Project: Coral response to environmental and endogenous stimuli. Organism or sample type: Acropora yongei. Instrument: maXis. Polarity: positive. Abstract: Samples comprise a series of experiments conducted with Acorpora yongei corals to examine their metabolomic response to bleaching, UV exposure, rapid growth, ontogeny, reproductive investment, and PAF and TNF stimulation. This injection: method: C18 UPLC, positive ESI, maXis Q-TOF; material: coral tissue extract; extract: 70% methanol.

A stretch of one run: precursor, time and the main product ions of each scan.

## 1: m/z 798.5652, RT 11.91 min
752.7958[5] 711.6462[5] 708.8352[4] 685.4435[5] 573.1750[4] 514.8804[5] 466.7918[4] 429.2548[5] 378.8973[4] 369.0911[4] 362.9355[5] 336.9232[5] 294.9391[5] 261.9562[5] 261.1677[4] 243.9491[4] 226.9517[10] 138.1153[5] 137.1137[23] 136.1121[100] 121.0870[6] 106.0663[4]

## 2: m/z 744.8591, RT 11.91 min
702.8817[15] 686.4270[17] 683.5837[16] 647.8892[17] 573.4990[16] 529.4598[16] 474.9493[20] 472.8889[17] 413.2763[17] 412.0752[16] 406.9689[16] 362.9270[15] 337.9294[19] 336.9294[100] 279.1263[18] 277.9671[20] 270.9793[15] 268.9411[18] 226.9531[35] 218.9320[16] 206.1129[17] 200.9535[58]

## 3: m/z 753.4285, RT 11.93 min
711.3912[11] 710.3792[16] 703.4348[9] 687.4401[18] 686.6741[9] 686.4454[55] 685.4350[100] 592.8195[9] 472.9277[10] 406.9225[9] 373.9799[8] 370.8805[11] 360.0342[9] 341.0370[9] 326.9101[11] 294.9431[9] 264.9330[8] 243.9299[14] 242.1575[9] 226.9509[22] 218.9155[9] 216.9225[8]

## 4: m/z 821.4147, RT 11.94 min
686.4385[86] 685.4400[100] 685.0427[17] 615.0914[21] 603.3956[17] 488.8754[32] 480.9289[17] 420.8904[20] 416.8825[19] 413.2416[18] 397.1225[17] 352.9007[17] 294.9341[36] 291.0868[19] 274.8850[17] 270.9780[18] 243.9478[21] 226.9514[29] 200.9502[18] 164.1386[19] 161.1076[37] 157.0896[23]

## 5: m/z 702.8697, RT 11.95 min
587.4351[7] 573.8640[6] 497.1470[6] 488.8750[7] 436.8860[6] 430.9094[8] 418.8564[5] 416.3918[6] 378.9370[7] 364.9285[5] 362.9298[31] 347.0100[6] 343.1800[6] 336.9229[6] 294.9410[27] 270.9731[7] 265.9581[7] 227.9574[10] 226.9534[100] 217.9371[6] 158.9625[23] 120.9859[6]

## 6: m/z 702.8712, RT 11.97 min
633.2142[5] 630.5978[7] 524.8881[5] 505.8772[5] 503.4987[7] 437.8803[6] 430.9128[4] 420.8990[5] 394.8853[5] 368.8830[5] 362.9258[27] 297.0731[5] 295.9383[6] 294.9400[25] 281.0067[4] 270.1349[5] 259.1154[5] 227.9589[7] 226.9521[100] 200.9480[4] 162.0572[5] 158.9629[19]

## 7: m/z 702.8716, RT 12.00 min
699.5425[5] 613.5413[6] 496.2268[5] 432.7100[5] 430.9343[9] 430.9090[5] 418.8873[5] 370.8721[5] 364.0852[5] 362.9235[32] 334.2310[7] 321.8645[5] 296.8595[6] 294.9362[28] 293.8566[5] 243.9441[5] 235.9020[4] 228.9602[6] 227.9546[11] 226.9510[100] 200.9492[6] 158.9656[15]

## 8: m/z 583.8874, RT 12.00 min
581.3085[15] 518.3323[20] 393.2328[17] 382.3071[14] 381.2883[16] 380.1583[14] 362.9545[16] 354.8937[19] 348.9465[16] 314.9505[16] 282.2750[14] 254.0968[13] 244.9815[26] 243.9421[44] 228.9512[14] 226.9491[100] 221.1207[13] 175.9568[20] 158.9672[30] 151.0669[15] 135.0003[14] 107.9657[28]

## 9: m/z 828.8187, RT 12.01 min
626.9031[22] 498.9010[37] 490.8838[22] 488.8745[44] 430.9095[40] 424.9044[21] 422.8864[28] 421.9095[33] 420.8886[52] 362.9258[50] 352.8942[31] 336.9544[23] 294.9373[43] 268.9545[22] 227.9420[19] 226.9513[100] 216.9282[25] 200.9481[64] 164.1415[26] 158.9635[35] 135.1021[19] 132.9892[19]

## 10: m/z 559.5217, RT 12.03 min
559.5193[100] 557.5184[12] 541.4061[13] 501.2896[13] 473.1436[15] 434.9443[22] 431.1880[14] 422.0667[13] 410.8416[13] 373.3217[21] 306.9462[15] 298.9242[12] 283.1151[14] 231.0974[15] 230.9280[16] 226.9516[46] 218.9219[18] 216.9536[16] 216.9225[17] 200.9497[31] 158.9636[35] 150.9790[14]

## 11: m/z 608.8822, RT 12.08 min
606.8906[11] 542.4209[14] 378.9182[11] 336.9321[11] 319.0469[13] 283.2659[11] 275.1588[10] 275.1291[14] 270.9790[14] 251.1050[11] 249.1630[10] 247.0877[13] 230.9644[11] 226.9506[46] 201.9537[26] 200.9523[100] 161.2119[12] 158.9627[26] 150.1245[10] 140.9707[11] 134.9975[11] 129.9863[14]

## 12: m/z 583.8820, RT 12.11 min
582.3767[22] 581.3562[24] 449.1653[15] 335.2285[15] 325.1682[14] 315.1587[15] 314.1562[18] 296.3301[15] 282.3183[19] 248.8830[22] 246.0872[17] 244.9787[24] 243.9417[40] 226.9513[100] 202.9605[14] 198.9657[14] 177.0838[15] 175.9521[15] 174.9451[18] 159.9657[16] 158.9632[86] 107.9664[26]

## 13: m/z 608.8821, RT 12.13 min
607.3085[7] 606.8966[9] 575.2994[7] 452.9927[9] 425.1443[6] 387.1687[9] 336.9239[13] 318.9347[7] 295.1564[8] 294.9426[7] 268.9430[8] 266.9822[8] 265.9654[10] 237.1036[7] 227.9514[7] 226.9474[17] 218.9263[6] 200.9494[100] 158.9621[8] 135.0019[9] 133.0000[10] 107.9641[9]

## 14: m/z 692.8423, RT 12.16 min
506.9353[17] 422.9320[18] 421.9095[21] 411.3805[18] 363.1694[19] 362.9294[38] 353.9184[18] 352.8931[37] 336.9313[49] 323.2144[16] 284.9048[18] 282.9465[17] 280.9849[18] 270.9791[16] 243.9371[20] 243.9060[18] 226.9513[100] 218.0853[17] 216.9234[43] 200.9534[45] 158.9606[46] 107.9653[18]

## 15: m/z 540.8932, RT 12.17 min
539.3445[3] 538.6053[8] 499.8219[4] 365.2269[8] 362.9522[15] 356.1785[10] 352.2009[11] 339.1329[14] 336.9302[7] 283.2835[8] 270.9643[10] 268.9328[8] 268.0523[6] 265.9614[7] 230.0526[7] 227.9595[8] 226.9523[26] 219.0166[13] 200.9511[100] 198.9975[9] 172.9773[10] 135.0060[14]

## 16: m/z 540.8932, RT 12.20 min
538.5831[9] 419.1179[6] 406.8919[8] 381.1895[6] 379.1407[9] 343.2654[6] 309.1378[10] 300.3139[9] 283.2907[12] 281.0876[9] 255.1208[11] 246.9418[8] 243.9425[21] 226.9570[8] 200.9519[100] 197.9857[9] 191.1790[6] 188.9429[8] 184.8916[9] 158.9628[10] 135.0001[14] 132.9877[7]

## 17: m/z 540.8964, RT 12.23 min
538.5981[7] 537.3297[9] 480.2566[9] 388.2530[7] 385.1730[7] 362.9247[6] 308.9019[6] 283.2257[8] 281.1697[6] 270.9986[10] 270.9708[14] 268.9483[8] 237.1142[7] 226.9503[28] 209.0822[14] 201.9613[12] 200.9512[100] 198.9576[7] 179.1158[12] 172.1220[9] 158.9623[22] 135.0040[22]

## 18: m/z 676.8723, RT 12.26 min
674.6395[11] 639.3837[11] 626.7853[11] 607.2888[12] 551.4415[11] 379.9266[12] 362.9405[14] 345.1917[11] 338.9712[11] 336.9278[48] 310.9169[10] 269.0402[10] 268.9395[13] 243.9448[12] 226.9591[33] 216.9273[11] 201.9588[13] 201.0519[10] 200.9525[100] 173.1184[12] 158.9651[20] 135.0007[14]

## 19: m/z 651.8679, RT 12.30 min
470.0204[14] 437.2480[13] 404.9225[18] 378.9288[14] 373.0960[15] 362.9319[19] 327.0925[16] 326.9017[16] 317.1241[14] 309.1931[16] 268.9393[14] 265.9678[14] 253.1344[14] 243.9460[49] 242.9431[20] 242.9352[14] 235.2004[14] 230.9318[17] 226.9514[100] 175.9608[18] 159.9664[26] 158.9657[42]

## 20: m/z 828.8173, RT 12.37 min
825.7483[18] 694.8511[14] 676.8859[13] 627.1302[14] 556.8580[22] 553.9149[13] 491.0602[15] 490.8631[26] 488.8748[23] 430.9003[17] 420.8792[13] 404.9388[16] 365.1358[14] 362.9310[31] 336.9231[14] 310.8999[15] 226.9501[100] 198.9555[13] 172.0912[17] 158.9638[13] 151.1288[18] 134.9986[14]

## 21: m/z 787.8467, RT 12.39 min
651.8724[21] 582.8746[33] 514.8859[24] 498.8907[26] 472.9052[23] 447.9083[78] 446.8930[45] 430.9140[59] 404.9157[59] 380.9390[28] 379.9220[44] 378.9095[45] 367.2137[23] 362.9260[31] 317.2364[20] 310.9305[77] 309.9870[21] 307.9616[24] 294.9365[33] 226.9506[100] 218.9276[24] 200.9498[30]

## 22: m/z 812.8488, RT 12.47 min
767.8123[12] 676.8660[16] 674.0565[12] 608.8909[25] 542.8984[11] 540.8878[27] 474.9372[19] 473.9074[13] 472.9012[34] 469.9187[16] 431.9459[16] 430.9220[12] 404.9493[12] 362.9255[14] 336.9313[20] 333.9560[14] 312.9137[13] 294.9390[14] 226.9480[54] 200.9506[14] 151.1326[32] 150.1272[100]

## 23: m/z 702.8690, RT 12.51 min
634.4803[7] 544.8937[7] 498.8773[6] 468.9236[5] 430.9137[16] 420.8858[6] 379.9413[7] 364.9176[6] 363.9179[6] 363.1937[5] 362.9244[34] 298.2501[7] 294.9393[20] 237.1110[7] 235.1264[6] 227.8685[6] 226.9517[100] 200.9556[7] 192.9238[6] 176.9728[6] 158.9632[21] 117.1182[5]

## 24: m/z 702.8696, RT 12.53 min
610.9186[5] 566.8928[6] 473.3568[5] 458.2256[5] 437.1602[6] 437.0437[6] 430.9142[13] 420.8786[5] 363.9326[5] 362.9898[7] 362.9287[12] 336.9262[5] 296.9565[6] 295.9388[5] 294.9393[21] 243.9356[4] 227.9527[6] 226.9516[100] 218.9281[5] 200.9532[5] 158.9615[13] 108.9484[6]

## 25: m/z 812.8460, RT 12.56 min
744.8617[18] 675.1864[21] 669.3195[19] 608.8815[35] 540.8842[26] 498.8896[18] 472.8992[30] 471.0379[17] 470.9256[18] 430.9442[18] 404.9167[42] 362.9242[39] 352.1513[20] 336.9280[50] 300.8784[18] 258.0652[21] 226.9510[52] 216.9211[17] 200.9563[18] 158.9622[30] 151.1335[22] 150.1280[100]

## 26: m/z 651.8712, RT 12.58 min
649.4084[11] 462.8545[10] 445.2944[13] 420.8821[10] 406.9464[9] 379.9301[9] 378.9106[14] 365.1917[12] 362.9332[18] 326.9442[12] 311.9335[12] 310.9195[10] 263.1962[10] 243.9426[18] 229.0570[10] 227.9499[14] 226.9524[100] 221.1211[11] 179.9692[11] 160.9745[12] 158.9621[9] 135.0005[12]

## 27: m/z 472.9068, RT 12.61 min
471.3240[29] 471.2183[9] 471.1438[14] 470.3806[11] 470.3120[11] 470.2640[8] 431.1540[14] 410.2924[12] 337.0783[12] 336.9322[27] 294.9379[12] 270.9739[15] 268.9380[10] 264.9840[10] 226.9918[9] 226.9563[16] 219.1392[12] 200.9530[100] 199.9747[13] 198.9516[11] 158.9629[10] 135.0055[15]

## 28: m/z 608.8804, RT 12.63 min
607.2854[10] 563.4293[12] 541.3022[8] 481.1274[8] 395.1718[9] 370.8766[10] 347.3080[11] 336.9314[24] 272.1388[8] 265.9660[10] 243.9373[9] 226.9524[35] 201.9548[17] 200.9984[11] 200.9512[100] 160.9713[10] 158.9626[21] 134.9998[11] 129.9880[11] 125.0553[11] 107.9633[9] 106.9504[9]

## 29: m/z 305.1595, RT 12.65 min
290.1742[89] 265.1566[100] 262.2190[61] 91.0511[98]

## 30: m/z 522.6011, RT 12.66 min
522.5964[100] 520.5151[6] 520.2972[8] 519.6074[6] 519.4351[6] 482.2392[6] 479.2632[7] 455.3286[9] 419.3160[6] 385.1851[6] 366.9168[6] 333.1920[5] 331.1101[8] 323.2305[7] 305.1327[7] 279.1081[5] 274.2091[8] 270.3178[8] 226.9506[11] 216.9327[7] 165.0195[8] 158.9760[10]

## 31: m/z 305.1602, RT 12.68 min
305.1595[100] 276.1605[11] 225.1287[11] 212.2475[12] 91.0512[13]

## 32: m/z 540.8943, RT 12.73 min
538.6349[10] 516.5305[14] 502.3367[9] 471.1798[9] 462.7552[11] 336.9364[9] 294.1432[9] 283.3158[10] 281.1760[10] 261.1302[9] 252.8755[11] 237.1017[10] 226.9524[10] 216.9120[9] 201.9566[11] 200.9504[100] 200.9074[9] 183.8097[9] 158.9656[26] 138.0628[9] 135.0036[16] 133.0856[12]

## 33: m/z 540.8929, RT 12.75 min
539.3276[14] 539.2512[12] 445.9883[13] 407.2123[10] 400.8759[9] 389.2390[10] 362.9220[9] 326.9056[10] 295.9361[11] 294.9270[13] 276.8793[9] 270.9737[13] 226.9471[11] 203.0246[11] 201.9543[10] 200.9511[100] 159.9623[13] 158.9646[11] 137.0585[14] 136.0049[11] 134.9982[14] 132.9631[14]

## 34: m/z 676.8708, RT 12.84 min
673.6484[8] 477.2710[9] 472.9115[7] 408.3418[8] 404.9165[15] 375.1093[8] 362.9271[7] 361.1688[7] 350.1648[7] 339.0084[7] 336.9344[16] 328.8478[7] 294.9375[7] 271.0617[7] 270.9798[7] 268.9435[10] 265.9694[8] 243.9390[9] 228.9582[7] 226.9519[16] 207.1020[7] 200.9529[100]

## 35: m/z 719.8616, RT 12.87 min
540.9154[15] 451.8719[14] 447.9027[16] 430.9101[13] 379.9162[17] 378.9225[23] 362.9265[11] 359.1772[9] 347.2871[11] 336.9292[12] 294.9428[11] 266.9611[10] 243.9385[32] 242.9211[24] 239.9666[9] 227.9498[10] 226.9524[100] 200.9503[18] 175.0376[12] 174.9483[9] 159.9660[10] 158.9646[16]

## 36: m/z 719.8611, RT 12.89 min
716.4012[9] 615.4464[10] 540.8938[10] 515.7717[11] 502.8952[9] 465.2165[10] 462.8804[10] 449.1873[9] 443.7795[10] 392.9611[12] 379.9044[10] 378.9169[10] 363.9453[10] 362.9284[11] 361.2623[10] 310.9311[11] 243.9402[22] 242.9602[9] 242.9198[9] 226.9498[100] 200.9554[12] 158.9639[30]

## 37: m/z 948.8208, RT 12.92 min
922.8047[17] 744.9011[17] 744.8622[28] 676.8719[21] 656.7965[16] 609.8754[17] 591.1641[20] 590.8544[17] 540.8922[28] 498.9052[27] 488.8728[17] 473.8981[25] 472.9043[50] 448.9097[16] 430.9104[22] 404.9171[41] 362.9258[38] 352.9047[20] 337.9352[18] 336.9232[57] 226.9517[100] 158.9644[32]

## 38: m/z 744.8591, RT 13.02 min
718.8458[15] 675.5204[16] 514.8823[15] 473.9044[17] 472.8897[20] 457.3716[15] 446.9026[16] 437.8739[15] 430.9102[22] 427.8705[15] 405.9102[14] 404.9129[23] 336.9254[100] 268.9342[36] 230.9243[18] 226.9515[76] 218.9122[15] 200.9512[94] 175.9492[14] 163.0282[19] 158.9649[18] 90.9786[15]

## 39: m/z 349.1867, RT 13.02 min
349.1844[100] 337.1437[8] 294.1393[12] 291.1773[12] 289.1264[10] 275.1678[11] 242.0513[15] 240.0553[8] 236.2073[9] 232.9155[9] 232.0574[11] 230.0533[12] 226.0391[14] 150.1242[14] 148.1142[11] 135.0995[12]

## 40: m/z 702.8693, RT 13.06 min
700.9258[2] 566.8705[2] 498.9114[6] 490.8863[4] 447.9018[2] 431.9155[3] 430.9119[8] 429.2930[3] 422.8831[2] 364.9304[3] 362.9263[18] 354.8901[3] 296.9408[2] 294.9396[15] 229.0597[2] 228.9513[4] 227.9525[7] 227.0011[3] 226.9512[100] 219.9269[2] 194.1974[3] 158.9628[26]

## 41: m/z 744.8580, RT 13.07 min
638.8539[18] 634.9515[15] 634.8864[25] 608.8788[16] 540.8904[66] 479.8813[18] 472.9057[100] 430.9192[15] 422.8846[17] 408.8270[14] 404.9164[34] 401.9391[15] 382.2957[16] 379.9219[21] 362.9322[22] 336.9242[48] 242.9196[14] 227.9557[14] 226.9498[73] 200.9536[27] 158.9632[33] 135.0035[19]

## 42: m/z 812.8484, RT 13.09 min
652.8804[23] 582.8596[19] 566.8791[18] 540.8898[58] 474.9435[17] 472.8907[53] 430.9027[41] 405.9145[19] 404.9102[82] 374.8824[18] 337.9216[18] 336.9250[100] 294.9464[33] 268.9305[34] 265.9642[22] 265.9331[17] 227.9485[19] 226.9495[91] 216.9173[19] 200.9483[37] 158.9623[54] 150.1266[32]

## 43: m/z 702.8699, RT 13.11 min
498.8988[4] 431.9213[2] 430.9092[13] 363.9323[2] 362.9237[31] 359.8917[2] 294.9355[11] 227.9508[4] 226.9500[100] 158.9637[18] 90.9782[2]

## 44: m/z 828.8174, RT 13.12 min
608.8680[25] 540.8833[19] 498.9030[19] 490.8597[17] 472.8984[18] 431.9210[14] 430.9164[48] 422.8722[21] 420.8825[25] 418.8813[14] 416.8648[28] 404.9069[32] 362.9248[36] 352.8950[25] 336.9175[30] 294.9394[16] 228.9680[21] 226.9500[100] 216.9212[27] 200.9515[16] 174.9363[15] 158.9620[18]

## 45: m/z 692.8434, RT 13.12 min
546.8571[12] 541.9179[10] 494.8399[12] 478.8631[10] 472.9097[21] 456.8679[10] 420.8820[14] 404.9087[23] 366.9025[10] 363.9352[10] 362.9182[23] 354.8863[15] 352.8965[33] 336.9219[37] 329.9534[12] 284.8941[10] 242.9305[10] 226.9491[100] 218.9126[10] 216.9203[48] 200.9486[34] 158.9596[15]

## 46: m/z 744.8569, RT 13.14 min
650.8584[17] 614.8458[7] 508.8321[10] 472.9079[18] 444.8804[10] 442.8641[7] 430.9030[25] 426.1096[8] 404.9137[29] 394.8707[8] 363.1654[7] 345.2744[7] 337.9249[8] 336.9254[100] 305.8821[9] 294.9333[12] 268.9484[13] 226.9476[19] 201.9497[8] 200.9499[42] 174.9366[8] 158.9613[15]

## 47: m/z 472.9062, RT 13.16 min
372.9128[16] 311.9793[9] 305.1555[23] 282.8897[22] 268.9342[19] 260.8820[18] 242.9353[33] 238.9279[12] 236.9203[16] 226.9494[17] 201.9511[23] 200.9529[100] 174.9541[18] 164.0792[14] 162.9366[18] 158.9635[31] 134.9989[22]

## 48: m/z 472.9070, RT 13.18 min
471.2361[12] 425.3394[12] 402.1944[16] 334.8718[14] 314.8870[8] 310.9266[9] 292.9098[13] 289.9160[12] 288.9139[10] 286.9822[10] 226.9434[11] 201.9582[12] 200.9515[100] 186.9638[10] 174.9544[11] 158.9642[30] 153.0646[13] 140.9635[18] 135.0003[26] 133.9825[18] 129.9861[12] 81.9403[7]

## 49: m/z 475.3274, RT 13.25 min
475.3252[100] 473.3207[12] 466.8388[9] 425.8516[10] 404.8559[11] 392.8768[12] 386.8633[21] 367.8688[15] 367.2240[13] 352.8900[16] 346.9226[15] 345.8226[12] 322.1780[16] 288.9233[10] 283.8748[9] 274.9235[20] 272.8551[15] 226.9525[13] 220.9368[10] 214.9172[14] 153.0544[15] 137.0425[13]

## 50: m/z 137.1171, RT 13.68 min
137.1132[32] 134.1070[22] 132.0088[27] 124.0229[11] 123.0960[25] 122.9548[27] 121.0880[100] 120.0831[22] 120.0242[19] 117.9532[14] 109.0416[24] 106.9672[21] 105.0473[27] 93.0673[25] 91.0547[24]
